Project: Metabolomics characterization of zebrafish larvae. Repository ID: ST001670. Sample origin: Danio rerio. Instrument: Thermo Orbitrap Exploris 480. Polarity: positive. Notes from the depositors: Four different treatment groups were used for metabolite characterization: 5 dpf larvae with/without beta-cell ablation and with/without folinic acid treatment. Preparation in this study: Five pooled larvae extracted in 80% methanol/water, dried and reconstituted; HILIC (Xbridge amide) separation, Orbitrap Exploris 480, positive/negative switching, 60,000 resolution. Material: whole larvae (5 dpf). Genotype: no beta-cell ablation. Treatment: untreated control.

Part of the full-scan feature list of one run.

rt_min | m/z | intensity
7.30 | 689.299 | 4.4e5
7.30 | 327.106 | 4.1e5
7.30 | 349.055 | 3.1e5
7.30 | 303.159 | 2.4e5
7.30 | 547.103 | 2.4e5
7.30 | 179.048 | 1.6e5
7.31 | 186.059 | 4.9e5
7.31 | 143.081 | 4.8e5
7.31 | 212.114 | 4.5e5
7.31 | 269.161 | 4.4e5
7.31 | 243.080 | 3.4e5
7.31 | 318.105 | 3.2e5
7.31 | 432.209 | 3.1e5
7.31 | 174.124 | 2.8e5
7.31 | 322.107 | 2.7e5
7.31 | 168.036 | 2.5e5
7.31 | 442.052 | 2.1e5
7.31 | 269.117 | 2.1e5
7.31 | 427.191 | 1.6e5
7.31 | 530.145 | 1.4e5
7.31 | 501.171 | 1.4e5
7.31 | 80.280 | 1.4e5
7.31 | 510.136 | 1.3e5
7.31 | 223.053 | 1.2e5
7.31 | 157.097 | 1.1e5
7.31 | 290.087 | 1.0e5
7.31 | 79.024 | 9.7e4
7.32 | 156.078 | 8.0e5
7.32 | 149.058 | 7.5e5
7.32 | 531.149 | 7.1e5
7.32 | 268.104 | 2.5e5
7.32 | 177.087 | 2.4e5
7.32 | 458.165 | 2.3e5
7.32 | 88.052 | 2.1e5
7.32 | 654.092 | 1.5e5
7.32 | 303.092 | 1.3e5
7.32 | 357.213 | 9.9e4
7.33 | 135.060 | 7.4e5
7.33 | 234.025 | 7.2e5
7.33 | 743.187 | 6.8e5
7.33 | 175.071 | 5.0e5
7.33 | 162.112 | 4.3e5
7.33 | 189.123 | 3.3e5
7.33 | 850.109 | 2.8e5
7.33 | 730.163 | 2.1e5
7.33 | 309.129 | 1.9e5
7.33 | 106.062 | 1.9e5
7.33 | 131.034 | 1.8e5
7.33 | 326.108 | 1.7e5
7.33 | 151.064 | 1.2e5
7.33 | 85.028 | 1.1e5
7.33 | 203.007 | 1.1e5
7.34 | 245.161 | 6.2e5
7.34 | 216.014 | 6.2e5
7.34 | 845.150 | 6.1e5
7.34 | 194.118 | 4.7e5
7.34 | 445.061 | 4.5e5
7.34 | 475.144 | 4.3e5
7.34 | 469.130 | 3.4e5
7.34 | 601.134 | 2.8e5
7.34 | 570.132 | 2.5e5
7.34 | 249.999 | 2.2e5
7.34 | 778.099 | 2.1e5
7.34 | 414.141 | 1.6e5
7.35 | 533.113 | 4.1e5
7.35 | 369.987 | 3.2e5
7.35 | 405.069 | 3.2e5
7.35 | 262.129 | 2.7e5
7.35 | 230.096 | 1.7e5
7.35 | 332.002 | 1.2e5
7.35 | 135.066 | 9.8e4
7.36 | 194.033 | 8.0e5
7.36 | 584.089 | 5.0e5
7.36 | 304.067 | 4.3e5
7.36 | 123.980 | 2.5e5
7.36 | 203.086 | 1.7e5
7.36 | 180.069 | 1.3e5
7.38 | 725.219 | 6.7e5
7.38 | 455.225 | 3.4e5
7.38 | 373.171 | 2.8e5
7.38 | 122.996 | 2.5e5
7.38 | 512.176 | 2.5e5
7.38 | 290.021 | 2.4e5
7.38 | 625.219 | 2.3e5
7.38 | 537.167 | 2.1e5
7.38 | 246.054 | 1.7e5
7.38 | 258.061 | 1.3e5
7.38 | 198.097 | 1.3e5
7.39 | 76.038 | 6.7e5
7.39 | 182.109 | 5.7e5
7.39 | 135.088 | 5.5e5
7.39 | 605.286 | 4.7e5
7.39 | 105.035 | 4.7e5
7.39 | 818.328 | 4.1e5
7.39 | 285.136 | 3.8e5
7.39 | 105.037 | 3.1e5
7.39 | 267.125 | 2.7e5
7.39 | 817.324 | 1.9e5
7.39 | 105.074 | 1.1e5
7.40 | 705.261 | 3.5e5
7.40 | 300.137 | 3.1e5
7.40 | 76.037 | 2.3e5
7.40 | 731.175 | 2.1e5
7.40 | 412.113 | 2.1e5
7.40 | 199.117 | 1.4e5
7.40 | 631.149 | 9.9e4
7.41 | 219.116 | 6.7e5
7.41 | 416.033 | 6.6e5
7.41 | 244.137 | 5.0e5
7.41 | 247.094 | 4.4e5
7.41 | 406.160 | 3.8e5
7.41 | 417.161 | 3.4e5
7.41 | 325.128 | 3.1e5
7.41 | 491.199 | 2.8e5
7.41 | 342.105 | 2.6e5
7.41 | 228.115 | 2.5e5
7.41 | 320.145 | 2.3e5
7.41 | 376.172 | 1.8e5
7.41 | 804.326 | 1.8e5
7.41 | 360.140 | 1.8e5
7.41 | 170.096 | 1.7e5
7.41 | 364.135 | 1.6e5
7.41 | 490.214 | 1.5e5
7.41 | 562.199 | 1.4e5
7.41 | 201.087 | 1.3e5
7.42 | 384.129 | 8.1e5
7.42 | 249.108 | 7.8e5
7.42 | 289.144 | 7.4e5
7.42 | 88.039 | 6.6e5
7.42 | 811.146 | 5.9e5
7.42 | 324.059 | 5.5e5
7.42 | 719.039 | 5.3e5
7.42 | 139.055 | 5.2e5
7.42 | 398.203 | 4.8e5
7.42 | 744.083 | 3.9e5
7.42 | 771.130 | 3.8e5
7.42 | 433.060 | 3.6e5
7.42 | 379.084 | 3.3e5
7.42 | 350.120 | 3.2e5
7.42 | 245.077 | 2.9e5
7.42 | 424.098 | 2.9e5
7.42 | 523.741 | 2.9e5
7.42 | 545.148 | 2.7e5
7.42 | 247.057 | 2.7e5
7.42 | 522.073 | 2.7e5
7.42 | 144.066 | 2.6e5
7.42 | 346.160 | 2.6e5
7.42 | 353.105 | 2.6e5
7.42 | 191.093 | 2.5e5
7.42 | 422.036 | 2.4e5
7.42 | 474.104 | 2.4e5
7.42 | 171.096 | 2.3e5
7.42 | 227.103 | 2.3e5
7.42 | 116.034 | 2.2e5
7.42 | 769.317 | 2.2e5
7.42 | 486.126 | 2.1e5
7.42 | 74.024 | 2.1e5
7.42 | 603.371 | 2.1e5
7.42 | 477.183 | 2.0e5
7.42 | 598.069 | 1.9e5
7.42 | 109.028 | 1.7e5
7.42 | 377.130 | 1.7e5
7.42 | 361.171 | 1.6e5
7.42 | 252.108 | 1.6e5
7.42 | 480.109 | 1.6e5
7.42 | 248.132 | 1.6e5
7.42 | 340.081 | 1.6e5
7.42 | 306.075 | 1.6e5
7.42 | 378.115 | 1.4e5
7.42 | 224.059 | 1.3e5
7.42 | 606.085 | 1.3e5
7.43 | 319.100 | 4.7e5
7.43 | 416.048 | 4.5e5
7.43 | 289.156 | 4.4e5
7.43 | 249.072 | 4.1e5
7.43 | 268.069 | 3.2e5
7.43 | 184.044 | 2.3e5
7.43 | 720.316 | 2.3e5
7.43 | 495.024 | 2.2e5
7.43 | 205.131 | 2.2e5
7.43 | 146.980 | 2.1e5
7.43 | 402.110 | 2.0e5
7.43 | 198.027 | 1.9e5
7.43 | 258.153 | 1.7e5
7.43 | 507.027 | 1.7e5
7.43 | 153.085 | 1.6e5
7.43 | 187.071 | 1.6e5
7.43 | 124.039 | 1.5e5
7.43 | 405.198 | 1.4e5
7.43 | 258.109 | 1.2e5
7.43 | 770.126 | 1.2e5
7.43 | 810.142 | 1.1e5
7.43 | 348.082 | 1.0e5
7.43 | 217.081 | 1.0e5
7.43 | 416.882 | 1.0e5
7.44 | 690.160 | 7.6e5
7.44 | 414.885 | 7.2e5
7.44 | 357.934 | 7.1e5
7.44 | 255.134 | 6.1e5
7.44 | 248.088 | 5.6e5
